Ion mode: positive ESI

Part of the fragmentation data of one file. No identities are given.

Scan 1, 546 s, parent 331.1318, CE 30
331.1318 (345), 209.1260 (66), 177.0608 (999)

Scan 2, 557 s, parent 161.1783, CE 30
127.1311 (213), 73.0847 (859), 72.0814 (999)

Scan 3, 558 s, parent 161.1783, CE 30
127.1311 (213), 73.0848 (819), 72.0814 (999)

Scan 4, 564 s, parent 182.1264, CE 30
182.1264 (999), 120.8446 (68), 73.9096 (63), 70.0924 (55)

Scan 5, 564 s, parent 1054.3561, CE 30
1054.3555 (999), 893.2863 (227), 851.2762 (11), 833.2647 (45), 690.2083 (14), 677.2115 (17), 672.1968 (58), 634.2188 (20), 616.2076 (66), 589.1599 (11), 473.1491 (59), 461.1371 (15), 460.1541 (13), 456.1230 (19), 455.1380 (78), 400.1324 (12), 372.1017 (14), 257.0739 (30), 244.0791 (20), 240.0483 (11), 239.0641 (38)

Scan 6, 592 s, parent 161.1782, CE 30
127.1312 (222), 73.0848 (848), 72.0814 (999)

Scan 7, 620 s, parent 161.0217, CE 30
127.1312 (220), 73.0848 (800), 72.0814 (999)

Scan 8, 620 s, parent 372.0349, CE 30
372.0331 (999), 344.0379 (278), 326.0281 (204), 324.0120 (43), 297.0022 (83), 294.9846 (46), 281.9544 (37), 280.9696 (51), 273.9499 (52), 270.9843 (52), 242.9065 (54), 196.8844 (37), 68.9652 (39)

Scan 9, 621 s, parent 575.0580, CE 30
575.0580 (999), 529.0524 (238), 483.0471 (48), 470.9628 (57), 424.9581 (72), 369.0375 (803), 369.0106 (34), 367.0421 (400), 341.0427 (100), 323.0319 (583), 321.0360 (289), 305.0219 (33), 294.0054 (53), 263.9952 (50), 261.9998 (35), 63.8944 (39)

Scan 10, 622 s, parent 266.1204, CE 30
247.0752 (193), 235.0720 (384), 232.0674 (80), 206.0457 (56), 180.0294 (725), 179.0325 (316), 164.0410 (182), 164.0350 (409), 163.9849 (45), 163.0377 (285), 162.0251 (305), 162.0189 (60), 161.0220 (388), 146.9779 (41), 145.9747 (113), 144.9989 (48), 143.9952 (79), 133.9939 (42), 132.9907 (128), 131.0115 (56), 124.9883 (59), 124.0043 (999), 119.0116 (108), 106.9779 (65), 105.9939 (60), 92.9625 (80)

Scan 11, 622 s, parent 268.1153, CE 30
268.1148 (999), 249.0732 (211), 237.0727 (100), 234.0623 (109), 222.0618 (33), 182.0300 (271), 181.0281 (244), 180.0156 (31), 166.9825 (24), 166.0356 (226), 165.9808 (50), 165.0332 (255), 164.0205 (232), 163.0175 (295), 148.9728 (33), 148.9707 (35), 147.9702 (81), 146.9915 (42), 145.9909 (59), 135.9867 (40), 135.9703 (35), 135.0228 (27), 134.9862 (105), 133.0069 (47), 130.9915 (28), 121.0071 (82), 107.9918 (25), 106.9916 (35)

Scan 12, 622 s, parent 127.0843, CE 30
127.0849 (778), 116.9721 (498), 110.0715 (746), 110.0290 (310), 84.0813 (999), 73.9742 (345), 72.8892 (369), 69.0454 (397)

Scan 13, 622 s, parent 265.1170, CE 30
265.1170 (999), 246.0747 (239), 234.0747 (131), 231.0638 (107), 219.0639 (70), 179.0325 (526), 175.0012 (58), 163.9853 (38), 163.0377 (664), 161.0220 (809), 159.0064 (53), 145.9747 (153), 143.9954 (124), 133.0271 (60), 132.9908 (135), 131.0118 (65), 129.9800 (35), 128.9958 (40), 119.0117 (115), 104.9962 (34)

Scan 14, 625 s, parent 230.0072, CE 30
230.0073 (611), 209.2035 (57), 202.9962 (76), 202.0128 (43), 186.0173 (999), 125.0688 (145), 124.0044 (58), 115.9282 (49), 108.0423 (45), 81.0317 (50)

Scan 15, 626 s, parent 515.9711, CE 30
515.9690 (844), 469.9632 (180), 458.7916 (71), 458.1626 (72), 370.0358 (200), 368.0393 (246), 367.8429 (76), 367.0416 (999), 346.1842 (65), 342.0415 (126), 340.0454 (115), 339.0469 (98), 321.0364 (891), 262.0000 (68), 191.9273 (60), 178.8207 (73), 150.9400 (69), 65.0613 (80)

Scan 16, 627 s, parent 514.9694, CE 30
514.9677 (796), 490.1230 (138), 468.9637 (597), 454.6898 (103), 395.4856 (106), 378.9365 (209), 369.0378 (999), 366.0392 (350), 346.9998 (105), 341.0426 (587), 339.0251 (119), 333.7590 (115), 310.9478 (172), 307.9493 (112)

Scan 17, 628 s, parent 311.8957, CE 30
292.3538 (869), 288.8803 (999), 223.0247 (762), 178.1208 (736), 119.8832 (866), 72.0011 (882)

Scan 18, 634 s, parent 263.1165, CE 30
263.1165 (999), 244.0745 (135), 233.8080 (47), 232.0744 (355), 228.7605 (50), 216.1921 (45), 191.0114 (718), 177.0319 (982), 161.0370 (105), 159.0210 (53), 149.9850 (62), 149.0005 (54), 133.0678 (45), 131.9744 (442), 130.9904 (251), 121.9899 (64), 103.9797 (135)

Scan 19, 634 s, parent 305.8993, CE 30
282.8839 (711), 278.1682 (627), 226.8938 (999), 209.2058 (827), 198.9785 (697), 63.0910 (522)

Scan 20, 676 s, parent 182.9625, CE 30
177.9797 (41), 172.9779 (55), 162.9937 (999), 159.9691 (299), 153.0094 (581), 148.9772 (68), 144.9834 (44), 141.9585 (56), 134.9989 (561), 131.9743 (603), 116.9886 (90), 113.9639 (504), 108.9585 (42), 98.9844 (41), 90.9482 (102), 72.9377 (317), 56.9428 (67)

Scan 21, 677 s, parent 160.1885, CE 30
126.1279 (134), 72.0814 (999)

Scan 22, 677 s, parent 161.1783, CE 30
127.1311 (226), 73.0848 (836), 72.0814 (999)

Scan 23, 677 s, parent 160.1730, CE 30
126.1278 (136), 72.0814 (999)
